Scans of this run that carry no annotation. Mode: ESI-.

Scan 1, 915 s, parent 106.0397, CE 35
59.995 / 1
64.018 / 11
65.013 / 14
79.029 / 1
106.040 / 100

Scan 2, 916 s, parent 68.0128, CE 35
50.002 / 38
65.997 / 3
68.013 / 100

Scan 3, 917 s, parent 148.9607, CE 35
74.993 / 63
90.970 / 2
106.040 / 2
148.961 / 100

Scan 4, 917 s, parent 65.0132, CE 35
64.005 / 2
64.969 / 1
65.013 / 100

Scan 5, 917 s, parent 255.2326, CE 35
74.992 / 1
96.959 / 1
118.941 / 1
136.939 / 1
196.927 / 1
241.882 / 1
255.233 / 100

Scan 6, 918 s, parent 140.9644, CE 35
63.961 / 9
74.993 / 100

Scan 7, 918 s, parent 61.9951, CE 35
61.987 / 100
61.995 / 27

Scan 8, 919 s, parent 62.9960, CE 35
60.992 / 1
62.996 / 100

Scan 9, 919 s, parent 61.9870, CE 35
61.987 / 100
61.995 / 27

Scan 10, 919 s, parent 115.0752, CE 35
62.068 / 5
64.904 / 5
71.013 / 12
71.049 / 14
72.960 / 5
73.039 / 18
74.993 / 26
103.974 / 4
107.097 / 5
115.075 / 100

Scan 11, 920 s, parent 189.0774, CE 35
59.033 / 5
65.013 / 7
74.992 / 29
82.040 / 4
90.970 / 5
106.040 / 6
120.055 / 4
128.153 / 4
132.983 / 10
147.067 / 8
148.051 / 7
148.961 / 100
162.066 / 6
171.029 / 5
174.940 / 12
189.077 / 17

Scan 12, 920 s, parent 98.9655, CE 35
81.952 / 20
98.963 / 100

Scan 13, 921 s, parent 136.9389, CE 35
78.958 / 1
79.956 / 1
136.939 / 100

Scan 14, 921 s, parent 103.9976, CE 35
60.008 / 100
72.422 / 10
72.453 / 10
72.483 / 12
75.642 / 11
79.145 / 11
79.198 / 12

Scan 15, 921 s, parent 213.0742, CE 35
63.961 / 10
64.969 / 21
65.968 / 2
66.965 / 1
92.049 / 3
93.053 / 3
136.043 / 2
137.046 / 2
141.000 / 3
142.004 / 4
146.097 / 1
147.100 / 8
148.112 / 2
149.115 / 12
156.012 / 1
157.015 / 2
213.078 / 100

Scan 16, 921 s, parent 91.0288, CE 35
50.002 / 26
59.966 / 5
74.989 / 58
91.029 / 100

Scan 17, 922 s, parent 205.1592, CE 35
74.993 / 3
136.939 / 1
148.960 / 1
189.128 / 1
205.159 / 100

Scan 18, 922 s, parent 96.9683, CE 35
78.958 / 14
79.956 / 100

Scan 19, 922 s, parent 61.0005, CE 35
60.992 / 100

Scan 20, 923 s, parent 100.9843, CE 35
56.995 / 100
57.970 / 19
58.022 / 21
58.029 / 52
60.992 / 39
74.992 / 99

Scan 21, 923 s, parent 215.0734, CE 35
64.969 / 1
65.957 / 11
66.965 / 22
67.002 / 1
72.952 / 1
74.993 / 1
81.952 / 1
92.049 / 3
93.053 / 4
93.976 / 1
128.985 / 1
132.983 / 1
136.939 / 2
138.039 / 3
139.042 / 1
142.996 / 4
144.000 / 5
144.008 / 5
147.100 / 8
148.961 / 9
149.116 / 13
158.007 / 1
159.011 / 2
171.019 / 1
174.940 / 2
188.953 / 1
192.951 / 2
215.074 / 100

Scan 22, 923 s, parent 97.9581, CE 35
63.949 / 1
70.029 / 1
80.955 / 4
81.952 / 1
87.107 / 1
97.958 / 100

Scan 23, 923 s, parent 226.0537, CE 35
57.033 / 90
63.961 / 5
64.969 / 3
74.992 / 5
76.055 / 2
92.049 / 7
93.033 / 4
141.000 / 35
152.917 / 14
156.011 / 100
199.062 / 5
202.075 / 2
219.078 / 12
226.054 / 68

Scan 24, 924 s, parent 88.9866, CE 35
59.013 / 12
60.992 / 100
63.941 / 9
74.992 / 14
88.987 / 55

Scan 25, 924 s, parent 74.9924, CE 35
74.993 / 100

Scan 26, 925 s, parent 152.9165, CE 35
78.958 / 1
152.917 / 100

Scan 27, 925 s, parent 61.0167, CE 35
60.992 / 100

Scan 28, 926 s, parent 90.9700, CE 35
50.002 / 4
74.989 / 7
90.970 / 100

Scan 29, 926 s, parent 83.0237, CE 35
65.013 / 1
66.975 / 1
68.000 / 1
83.024 / 100

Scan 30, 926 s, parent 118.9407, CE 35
92.013 / 1
95.951 / 31
118.941 / 100

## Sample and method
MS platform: Q Exactive
Study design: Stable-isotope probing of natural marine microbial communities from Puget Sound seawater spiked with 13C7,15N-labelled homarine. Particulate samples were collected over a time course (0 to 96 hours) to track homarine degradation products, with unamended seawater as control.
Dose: 90 nM
Material: marine particulate matter on filter
Method: HILIC negative mode DDA
Treatment: 13C7,15N-labelled homarine
Time: 48 hours
Setting: Puget Sound seawater, 8 m depth, summer
Latitude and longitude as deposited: 48.15 N, 123.01 W
Project: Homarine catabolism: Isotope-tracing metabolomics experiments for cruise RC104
